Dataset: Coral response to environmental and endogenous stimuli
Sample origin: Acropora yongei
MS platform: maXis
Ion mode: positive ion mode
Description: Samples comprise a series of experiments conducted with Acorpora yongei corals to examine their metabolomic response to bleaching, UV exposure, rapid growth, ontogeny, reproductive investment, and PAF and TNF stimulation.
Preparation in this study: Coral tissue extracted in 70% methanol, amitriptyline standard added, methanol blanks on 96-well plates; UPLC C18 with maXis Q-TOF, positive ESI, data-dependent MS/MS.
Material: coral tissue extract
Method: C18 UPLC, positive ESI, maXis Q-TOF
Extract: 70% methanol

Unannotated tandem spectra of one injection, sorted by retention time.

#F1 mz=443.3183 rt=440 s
very strong [over 60%]: 107.9685 / 134.1166 / 174.9561 / 193.0621 / 206.9267 / 217.1498 / 256.9029 / 261.1379 / 288.9279 / 291.0868 / 299.1103 / 328.8543 / 341.2355 / 356.2267 / 365.8960 / 415.7338 / 441.2684 | strong [25 to 60%]: 135.0008 / 137.9721 / 163.0746 / 267.1239 / 285.2692 / 292.2934 / 376.2349 / 401.1664 / 413.2379 / 425.3092 | medium [5 to 25%]: 439.3349

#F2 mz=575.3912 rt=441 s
very strong [over 60%]: 135.0077 / 197.0702 / 200.9473 / 200.9726 / 220.9405 / 236.9213 / 287.1277 / 288.9205 / 304.9084 / 311.0255 / 311.2501 / 319.1076 / 388.7714 / 408.8843 / 415.2510 / 432.2764 / 454.8196 / 509.3524 / 510.3320 / 519.3405 / 557.4119 / 559.4011 | strong [25 to 60%]: 226.9444 / 434.7875 / 435.9086 / 515.3255 / 558.8882 / 573.4301

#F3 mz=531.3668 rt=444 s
very strong [over 60%]: 99.0795 / 158.9658 / 185.0778 / 226.9571 / 262.9254 / 288.9215 / 316.1783 / 324.9004 / 330.9259 / 349.1895 / 375.8688 / 391.3030 / 458.3583 / 500.2405 / 513.3989 / 515.3560 | strong [25 to 60%]: 202.1030 / 305.2060 / 321.1626 / 335.8058 / 340.1817 / 374.9896 / 393.2383 / 419.2557 / 446.3209 / 467.3796 / 484.8968 / 484.9275

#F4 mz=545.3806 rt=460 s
very strong [over 60%]: 276.9287 / 289.1430 / 292.9002 / 323.9332 / 331.2524 / 364.8510 / 365.8895 / 395.9945 / 431.3183 / 432.2446 / 432.2901 / 453.1800 / 466.2152 / 483.3213 / 485.3754 / 488.2691 / 489.3339 / 490.4131 / 543.0311 | strong [25 to 60%]: 376.8539 / 390.8629 / 391.1817 / 401.0919 / 480.1544 / 487.2889 / 493.1670 / 537.8541 / 539.7897

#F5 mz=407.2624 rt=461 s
very strong [over 60%]: 295.1473 | strong [25 to 60%]: 112.1206 / 124.1209 / 149.0244 / 150.0270 / 154.9864 / 159.1164 / 169.0419 / 222.9536 / 232.9223 / 236.0000 / 237.1571 / 249.1472 / 277.1894 / 279.1677 / 281.1736 / 282.1717 / 291.2224 / 296.1609 / 297.1481 / 299.1928 / 307.2672 | medium [5 to 25%]: 202.1309 / 237.1050 / 242.9214 / 293.8946 / 349.1703 / 388.1750

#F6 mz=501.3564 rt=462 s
very strong [over 60%]: 122.9861 / 158.9608 / 220.9315 / 226.9473 / 433.3651 / 477.8399 / 499.2208 / 499.3346 | strong [25 to 60%]: 261.0405 / 263.1154 / 300.9302 / 316.9922 / 362.8795 / 433.0544 / 439.1637 / 474.8343 / 491.8579 / 492.3789 / 498.3941

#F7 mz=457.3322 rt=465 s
very strong [over 60%]: 107.0855 / 297.1249 / 329.0788 / 401.3100 | strong [25 to 60%]: 249.1008 / 299.1971 / 300.0652 / 313.2026 / 315.1532 / 333.2219 / 397.1555 / 397.1951 / 397.2625 / 399.2762 / 416.2583 / 420.0471 / 429.3116 / 439.2692 | medium [5 to 25%]: 453.2559

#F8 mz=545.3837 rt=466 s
very strong [over 60%]: 107.9685 / 149.0221 / 205.0615 / 221.1181 / 253.1116 / 262.9477 / 331.1753 / 348.8581 / 352.1630 / 365.1959 / 424.4709 / 479.3117 | strong [25 to 60%]: 140.1452 / 264.1301 / 386.8666 / 398.1705 / 459.3808 / 463.2920 / 488.3907 / 536.0585 / 539.2426 / 543.4052

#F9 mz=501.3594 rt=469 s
very strong [over 60%]: 124.0477 / 129.9888 / 138.0982 / 157.1120 / 158.9630 / 198.0477 / 203.0742 / 226.9547 / 235.1417 / 236.1407 / 269.0331 / 339.2090 / 394.2960 / 415.0642 / 445.3620 / 482.3094 / 499.2697 | strong [25 to 60%]: 195.0970 / 276.1334 / 289.1544 / 295.0215 / 297.8826 / 304.9135 / 327.2429 / 351.1812 / 429.2732 / 449.2680 / 493.2404

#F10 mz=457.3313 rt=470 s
very strong [over 60%]: 145.1005 / 178.1292 / 185.0695 / 236.9306 / 247.1317 / 252.8964 / 262.9349 / 276.1006 / 325.2303 / 327.1136 / 391.3106 / 419.3492 / 455.3336 | strong [25 to 60%]: 255.2057 / 275.1656 / 319.2571 / 403.1141 / 405.1625 / 419.2228

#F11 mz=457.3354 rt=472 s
very strong [over 60%]: 158.1016 / 236.0401 / 243.0317 / 289.1447 / 311.2468 / 328.2017 / 343.1796 / 352.1520 / 362.2054 | strong [25 to 60%]: 211.0958 / 237.1666 / 262.9188 / 340.2292 / 413.7360

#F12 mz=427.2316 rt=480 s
very strong [over 60%]: 425.2885 | medium [5 to 25%]: 158.9612 / 179.0736 / 183.0664 / 186.0186 / 189.0112 / 204.9565 / 209.0222 / 220.9321 / 248.0778 / 281.1737 / 282.0922 / 287.1383 / 293.2201 / 301.1380 / 302.1440 / 339.2576 / 345.1516 / 353.2363 / 369.2026 / 380.3852 / 387.2080 / 393.2425 / 405.1511 / 425.2430 / 427.2298

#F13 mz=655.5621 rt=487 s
very strong [over 60%]: 339.2858 | medium [5 to 25%]: 158.9658 / 168.9306 / 183.1333 / 200.9443 / 226.9502 / 265.1335 / 317.8963 / 335.2174 / 336.2065 / 337.2326 / 340.2857 / 341.2885 / 342.4054 / 355.2656 / 384.2248 / 398.8695 / 427.2346 / 451.8701 / 454.8491 / 519.2594 / 528.2857 / 534.6906 / 585.3671 / 653.2822 | weak [up to 5%]: 336.2941 / 344.8106 / 653.4196

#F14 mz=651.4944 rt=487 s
very strong [over 60%]: 335.2150 | strong [25 to 60%]: 226.9487 / 336.2175 / 339.2853 | medium [5 to 25%]: 160.9719 / 174.9559 / 176.9305 / 184.0663 / 200.9584 / 209.0763 / 236.9242 / 304.9413 / 322.8654 / 332.1899 / 336.2657 / 339.3373 / 340.2783 / 378.9223 / 418.2083 / 421.1805 / 466.7766 / 475.3417 / 489.2704 / 562.3512 / 578.0569 / 586.8318 / 648.4335 / 649.4484

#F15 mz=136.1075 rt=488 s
very strong [over 60%]: 121.0873 | strong [25 to 60%]: 120.0828 / 136.1114 | medium [5 to 25%]: 106.0640 / 107.0688 / 121.8412 / 122.0940 / 133.0884 / 134.0965

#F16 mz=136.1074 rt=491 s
very strong [over 60%]: 120.0794 / 121.0886 | strong [25 to 60%]: 106.0647 | medium [5 to 25%]: 93.0701 / 95.0892 / 108.0802 / 122.0895 / 133.0861 / 134.0973

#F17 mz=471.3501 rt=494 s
very strong [over 60%]: 288.0495 / 312.1606 / 345.1219 / 468.3758 / 469.3365 | strong [25 to 60%]: 169.0034 / 200.9570 / 216.9156 / 236.9247 / 243.9449 / 359.8688 / 385.2210 / 391.2480 / 401.2987 / 402.2520 / 426.2036 / 464.9778 / 469.2402 / 469.3006 / 469.4731 | medium [5 to 25%]: 244.0941 / 469.1195

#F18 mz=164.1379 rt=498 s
very strong [over 60%]: 135.1037 | strong [25 to 60%]: 120.0798 / 134.0996 | medium [5 to 25%]: 107.0751 / 122.1051 / 132.0803 / 148.0254 / 149.1172 | weak [up to 5%]: 151.1262

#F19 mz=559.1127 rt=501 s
very strong [over 60%]: 145.1078 / 200.9512 / 223.1859 / 226.9489 / 270.9762 / 301.2139 / 541.3899 | strong [25 to 60%]: 216.9215 / 217.9456 / 273.9491 / 277.2186 / 285.9323 / 288.9234 / 295.1110 / 301.0621 / 332.9165 / 339.2758 / 364.0640 / 373.3075 / 378.9175 / 384.8462 / 394.8582 / 424.8325 / 425.2100 / 461.3543 / 491.4354 / 557.2906 / 557.3705

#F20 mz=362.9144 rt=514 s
very strong [over 60%]: 158.9636 | strong [25 to 60%]: 123.1119 / 153.0254 / 162.0493 / 163.1100 / 181.0225 / 204.1845 / 225.9200 / 226.9518 / 227.9556 / 249.1816 / 294.9359 / 320.1925 / 320.2851 / 323.1551 / 347.1611 / 348.2559 / 361.2699 | medium [5 to 25%]: 147.9307 / 217.1936

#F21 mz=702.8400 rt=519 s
very strong [over 60%]: 226.9506 | medium [5 to 25%]: 139.9096 / 158.9626 / 227.9617 / 238.7780 / 274.9771 / 294.9376 / 296.9937 / 298.8692 / 305.1255 / 315.2194 / 338.2347 / 341.1875 / 346.1348 / 362.9322 / 363.9265 / 385.2241 / 404.9337 / 430.8864 / 430.9023 / 436.8728 / 472.9106 / 493.8548 / 502.8691 / 599.3845 / 616.3513 / 643.3756 / 699.5005

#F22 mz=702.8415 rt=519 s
very strong [over 60%]: 226.9517 | medium [5 to 25%]: 158.9642 / 159.9715 / 227.9413 / 265.9547 / 294.9451 / 336.1380 / 336.9376 / 338.3015 / 362.9346 / 362.9789 / 381.2901 / 385.2290 / 388.2308 / 391.2875 / 430.9085 / 432.9395 / 446.9058 / 477.3670 / 484.9891 / 502.0229 / 556.8680 / 566.8735 / 569.8720 / 654.7344 / 699.9709 / 701.1509 / 701.3406

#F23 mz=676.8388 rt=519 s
very strong [over 60%]: 200.9524 | medium [5 to 25%]: 135.0010 / 158.9608 / 174.9406 / 226.9466 / 228.9550 / 235.1606 / 237.1393 / 252.8810 / 265.9937 / 267.1211 / 310.9348 / 311.1524 / 315.1248 / 318.2627 / 333.1709 / 336.9277 / 337.2335 / 340.9238 / 404.9016 / 446.9016 / 448.3711 / 463.9014 / 469.3568 / 474.1635 / 475.2779 / 539.0449 / 641.4404

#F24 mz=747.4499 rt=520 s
very strong [over 60%]: 385.2373 | strong [25 to 60%]: 200.9547 / 336.9184 | medium [5 to 25%]: 184.0742 / 321.9015 / 335.7514 / 361.0969 / 378.9194 / 386.2378 / 387.2434 / 388.3014 / 397.3576 / 403.2546 / 406.9590 / 407.1404 / 411.8563 / 434.8838 / 473.9598 / 476.4717 / 496.8903 / 504.8494 / 538.3659 / 540.9086 / 543.3877 / 567.4374 / 591.4028 / 598.8454 / 737.7670

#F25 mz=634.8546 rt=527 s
very strong [over 60%]: 226.9495 | strong [25 to 60%]: 362.9230 / 430.9084 | medium [5 to 25%]: 158.9562 / 277.2233 / 279.1152 / 294.9369 / 294.9847 / 375.3330 / 402.2003 / 404.9069 / 429.8354 / 433.3745 / 433.8594 / 472.8947 / 474.3673 / 498.9039 / 499.0399 / 501.3232 / 553.9181 / 593.3889 / 598.3830 / 598.4219 / 598.9069 / 631.2845 / 631.4796 / 632.4357 / 632.5552

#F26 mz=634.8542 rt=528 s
very strong [over 60%]: 226.9505 | medium [5 to 25%]: 158.9634 / 200.9506 / 228.9641 / 236.0863 / 294.8686 / 310.9209 / 362.8540 / 364.8089 / 379.9159 / 430.9341 / 447.8994 / 451.1611 / 461.1752 / 485.9409 / 499.1823 / 570.8942 / 590.3872 / 598.3832 / 598.4318 / 598.8847 / 632.4202 | weak [up to 5%]: 364.0985 / 570.9275

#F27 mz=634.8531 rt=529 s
very strong [over 60%]: 226.9519 | strong [25 to 60%]: 362.9173 | medium [5 to 25%]: 107.9706 / 158.9648 / 207.1014 / 217.9453 / 251.0893 / 265.8958 / 293.9118 / 294.9353 / 294.9615 / 307.2674 / 308.9092 / 325.1656 / 350.3056 / 352.2825 / 407.2642 / 430.8583 / 435.4102 / 437.3142 / 463.1979 / 497.2799 / 568.3897 / 570.8738 / 574.9132 / 577.0673 / 587.2662 / 632.4438

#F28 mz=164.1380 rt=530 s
very strong [over 60%]: 134.0954 / 135.1052 | medium [5 to 25%]: 91.0515 / 104.0465 / 106.0658 / 115.0535 / 118.0787 / 120.0766 / 121.0853 / 122.0935 / 135.0164 / 136.1128 / 149.1172 / 150.1216

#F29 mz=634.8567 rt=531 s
very strong [over 60%]: 226.9506 / 430.9136 | strong [25 to 60%]: 362.9314 | medium [5 to 25%]: 158.9639 / 227.9490 / 228.9567 / 229.0079 / 251.0978 / 261.1748 / 278.1403 / 294.9376 / 305.2462 / 306.2693 / 338.1678 / 349.2733 / 363.9216 / 364.9169 / 434.0392 / 450.8709 / 494.8445 / 498.9214 / 501.1866 / 589.2864 / 631.3158 / 631.3658 / 631.4120 / 632.4965 / 633.2975

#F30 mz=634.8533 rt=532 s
very strong [over 60%]: 226.9498 | strong [25 to 60%]: 158.9637 / 362.9184 | medium [5 to 25%]: 132.9849 / 175.1111 / 193.0867 / 200.9504 / 226.9860 / 228.9541 / 233.0830 / 251.1015 / 294.9357 / 297.0208 / 351.3263 / 363.9375 / 365.3550 / 478.3137 / 487.3745 / 498.9046 / 503.1811 / 515.3879 / 525.7404 / 532.3732 / 567.3928 / 570.5353 / 599.4424 / 631.5222 / 633.1636

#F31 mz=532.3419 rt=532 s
very strong [over 60%]: 226.9502 | strong [25 to 60%]: 158.9600 / 249.1438 / 345.1356 / 396.8842 / 397.2927 / 400.2654 / 465.3598 / 529.1912 | medium [5 to 25%]: 247.9139 / 294.2150 / 311.9276 / 336.8377 / 337.9271 / 467.3567 / 471.1764 / 474.3958 / 475.1981 / 489.4285 / 529.3889

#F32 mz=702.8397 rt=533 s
very strong [over 60%]: 226.9517 | strong [25 to 60%]: 158.9629 / 362.9297 | medium [5 to 25%]: 185.0752 / 187.0705 / 248.2063 / 265.9514 / 267.9805 / 294.9504 / 311.9357 / 336.9229 / 345.1257 / 361.2936 / 362.1225 / 393.1833 / 406.3256 / 422.2278 / 430.9106 / 444.3011 / 476.0287 / 477.3148 / 496.8770 / 514.8883 / 529.3625 / 625.8607 / 663.0969 / 699.5234 / 700.3712

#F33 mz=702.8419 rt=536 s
very strong [over 60%]: 226.9500 | strong [25 to 60%]: 294.9368 / 362.9280 | medium [5 to 25%]: 158.9589 / 179.0685 / 181.0714 / 200.9535 / 282.9053 / 315.0051 / 329.2445 / 330.2449 / 349.2831 / 354.8694 / 363.9354 / 377.3061 / 379.9083 / 413.9110 / 430.3475 / 430.8927 / 430.9200 / 431.3141 / 438.8817 / 444.3017 / 482.2805 / 585.4993 / 646.3649 / 650.8555 / 700.5405

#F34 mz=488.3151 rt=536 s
very strong [over 60%]: 149.1319 / 158.9639 / 188.1038 / 200.9479 / 216.9278 / 230.9228 / 357.1638 / 443.2745 / 482.2456 / 486.3669 | strong [25 to 60%]: 181.0741 / 213.9628 / 218.9284 / 226.9601 / 242.1458 / 268.9558 / 301.1109 / 353.1619 / 423.2635 / 432.3398 / 445.3174 / 482.3024 / 486.3976

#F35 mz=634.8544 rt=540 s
very strong [over 60%]: 226.9519 | strong [25 to 60%]: 633.1476 | medium [5 to 25%]: 158.9622 / 169.0524 / 172.9612 / 229.1293 / 246.0222 / 273.1095 / 294.9500 / 298.9280 / 307.1454 / 329.2473 / 335.2040 / 336.2506 / 337.1160 / 362.8570 / 362.9260 / 430.9143 / 444.3592 / 448.2524 / 501.3802 / 529.6456 / 624.9191 / 631.4261 | weak [up to 5%]: 228.1904

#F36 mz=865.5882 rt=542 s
very strong [over 60%]: 226.9489 | strong [25 to 60%]: 65.9359 / 158.9629 / 200.9526 / 233.1073 / 242.9286 / 291.2901 / 294.9313 / 352.8724 / 362.9407 / 421.8952 / 472.8929 / 514.9046 / 524.8373 / 525.8271 / 540.3283 / 540.8835 / 592.8245 / 599.8958 / 675.8751 / 684.8555 / 718.9236 / 797.5237 / 801.6204 / 805.1968 / 806.4848 / 862.6058 / 863.5705

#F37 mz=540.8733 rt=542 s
very strong [over 60%]: 200.9511 | strong [25 to 60%]: 129.9841 | medium [5 to 25%]: 158.9657 / 203.1137 / 226.9513 / 227.9705 / 231.0518 / 253.8843 / 266.9121 / 275.9149 / 297.1581 / 309.1606 / 310.9232 / 339.2857 / 360.8839 / 371.2443 / 399.0758 / 407.1671 / 421.3272 / 429.3635 / 465.3669 / 483.3847 / 512.4779 / 539.3619

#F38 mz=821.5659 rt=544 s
very strong [over 60%]: 184.0687 / 200.9510 / 226.9494 / 237.1138 / 336.9414 / 352.9096 / 430.9106 / 618.1008 / 680.7469 / 687.4669 | strong [25 to 60%]: 158.9695 / 243.9347 / 245.9436 / 294.9459 / 333.1914 / 336.9070 / 341.2018 / 362.9282 / 417.9229 / 484.8513 / 498.8911 / 688.4866 / 734.7939 / 757.5275 / 758.5247 / 787.4838 / 818.6072 / 819.4502

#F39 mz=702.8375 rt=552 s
very strong [over 60%]: 226.9500 | strong [25 to 60%]: 158.9653 | medium [5 to 25%]: 165.1011 / 227.9557 / 240.9077 / 264.9326 / 294.9385 / 307.1799 / 333.9514 / 362.7656 / 362.9207 / 364.9213 / 393.2932 / 394.2998 / 408.8880 / 429.2855 / 430.9087 / 474.4092 / 485.1149 / 499.3630 / 556.8618 / 593.2224 / 601.5449 / 622.0214 / 643.4210 / 681.3035 / 699.4847 / 700.0006

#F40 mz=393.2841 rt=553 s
very strong [over 60%]: 149.0228 | medium [5 to 25%]: 121.0251 / 123.9389 / 139.0374 / 149.0508 / 150.0282 / 156.9720 / 167.0294 / 181.0436 / 262.7212 / 263.2052 / 275.1549 / 278.1306 / 279.1538 / 281.1598 / 281.1891 / 307.1515 / 333.2675 / 350.0105 | weak [up to 5%]: 149.9292 / 283.8082 / 284.0665

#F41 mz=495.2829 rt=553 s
very strong [over 60%]: 158.9627 / 226.9502 | medium [5 to 25%]: 150.0633 / 182.8987 / 193.9697 / 198.0655 / 230.9276 / 242.8448 / 266.9476 / 363.2010 / 363.3262 / 420.1797 / 435.3011 / 488.8823 / 489.8596 / 491.1378

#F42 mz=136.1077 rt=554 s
very strong [over 60%]: 121.0882 | strong [25 to 60%]: 120.0802 | medium [5 to 25%]: 91.0546 / 103.0506 / 106.0657 / 107.9231 / 115.0605 / 118.0654 / 122.0930 / 133.0816 / 134.0963 | weak [up to 5%]: 119.0718 / 132.0757

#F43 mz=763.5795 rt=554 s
very strong [over 60%]: 393.2972 | strong [25 to 60%]: 394.3026 | medium [5 to 25%]: 184.0747 / 200.9503 / 216.9263 / 218.9191 / 226.9489 / 337.9427 / 352.8995 / 362.9327 / 371.1878 / 385.4397 / 391.2765 / 394.8897 / 395.3040 / 395.8948 / 404.9185 / 421.9075 / 495.3340 / 557.8731 / 570.8792 / 707.5094 | weak [up to 5%]: 202.9611 / 232.8984 / 250.8846 / 396.3067 / 608.8654 / 624.4422

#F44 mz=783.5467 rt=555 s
very strong [over 60%]: 393.2969 / 413.2644 | strong [25 to 60%]: 394.2986 / 414.2739 | medium [5 to 25%]: 158.9608 / 184.0720 / 185.0751 / 199.0590 / 200.9599 / 212.1410 / 226.9519 / 239.9700 / 270.9826 / 281.1735 / 301.1304 / 306.8946 / 353.9321 / 362.9197 / 375.9445 / 378.9188 / 395.2971 / 430.9290 / 443.9234 / 596.8888 / 766.5947 / 779.4982 / 781.5596 / 781.7223

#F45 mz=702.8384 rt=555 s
very strong [over 60%]: 226.9510 | strong [25 to 60%]: 158.9630 / 294.9380 / 362.9276 / 363.9310 / 430.9122 | medium [5 to 25%]: 118.9915 / 227.9591 / 263.1126 / 267.2445 / 280.8899 / 295.9286 / 296.8673 / 302.2337 / 362.8519 / 390.8937 / 391.2715 / 394.3051 / 421.2466 / 437.3147 / 456.8470 / 488.8753 / 489.3022 / 503.3790 / 531.4109 / 578.3546 / 594.8630 / 634.7889

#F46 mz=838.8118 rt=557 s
very strong [over 60%]: 430.9130 | strong [25 to 60%]: 226.9499 / 498.9041 | medium [5 to 25%]: 158.9565 / 171.0226 / 184.0644 / 185.0756 / 196.0776 / 220.9355 / 227.9494 / 228.9524 / 242.9270 / 292.7336 / 313.0374 / 336.9126 / 362.9262 / 363.9290 / 431.9233 / 473.3803 / 489.8979 / 490.8763 / 563.4019 / 566.8868 / 636.9133 / 703.9479 / 723.8236 / 766.4093 / 821.4272

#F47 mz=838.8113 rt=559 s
very strong [over 60%]: 226.9533 / 430.9154 | strong [25 to 60%]: 294.9355 / 362.9263 / 498.8977 / 566.8858 | medium [5 to 25%]: 184.0780 / 228.9585 / 265.9651 / 331.2130 / 364.9503 / 369.0526 / 414.2639 / 432.9157 / 465.3997 / 471.2915 / 481.2896 / 500.8988 / 522.4222 / 566.8180 / 567.2776 / 598.8566 / 605.8951 / 635.9196 / 768.6041 / 770.8790 / 779.6173 / 828.8480

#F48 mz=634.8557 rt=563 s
very strong [over 60%]: 226.9513 | medium [5 to 25%]: 90.9815 / 100.9660 / 129.9909 / 158.9644 / 159.1740 / 192.0704 / 200.9469 / 224.1077 / 249.1814 / 294.9369 / 362.9218 / 381.2887 / 391.3294 / 393.2964 / 417.9271 / 430.9030 / 443.9305 / 491.3499 / 497.3233 / 565.3940 / 575.4037 / 611.8972 / 632.3826 / 632.5077 / 633.1585 | weak [up to 5%]: 227.9570 / 300.9057

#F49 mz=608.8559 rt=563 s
very strong [over 60%]: 200.9523 | strong [25 to 60%]: 226.9498 | medium [5 to 25%]: 132.9871 / 146.9857 / 158.9631 / 239.9663 / 245.1111 / 252.8737 / 266.9641 / 267.1234 / 267.8590 / 270.9762 / 280.2824 / 310.8951 / 318.2083 / 336.9297 / 353.1976 / 362.9207 / 378.9180 / 380.3488 / 385.3409 / 404.9217 / 421.3598 / 453.1863 / 461.3315 / 514.8955 / 582.8654 / 606.8715

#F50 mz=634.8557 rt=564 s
very strong [over 60%]: 226.9503 | strong [25 to 60%]: 158.9634 | medium [5 to 25%]: 159.9632 / 221.0731 / 227.9484 / 241.0988 / 261.1493 / 267.1491 / 275.1383 / 294.9402 / 310.1688 / 362.9291 / 363.9257 / 371.1864 / 378.9130 / 386.8578 / 392.2468 / 397.2368 / 404.9089 / 430.9174 / 466.1996 / 485.2411 / 499.1797 / 499.3353 / 549.3347 / 571.4620 | weak [up to 5%]: 298.8652 / 417.9023

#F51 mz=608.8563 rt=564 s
very strong [over 60%]: 200.9513 | strong [25 to 60%]: 226.9485 / 336.9291 | medium [5 to 25%]: 90.9776 / 130.9682 / 174.9503 / 190.1801 / 225.9345 / 229.9638 / 235.1390 / 250.8836 / 251.1170 / 260.1629 / 265.9584 / 268.9362 / 270.9717 / 282.8903 / 337.2904 / 337.9230 / 362.9241 / 378.9293 / 401.9429 / 407.2832 / 408.2918 / 467.2401 / 516.8703 / 541.2579 / 607.3251
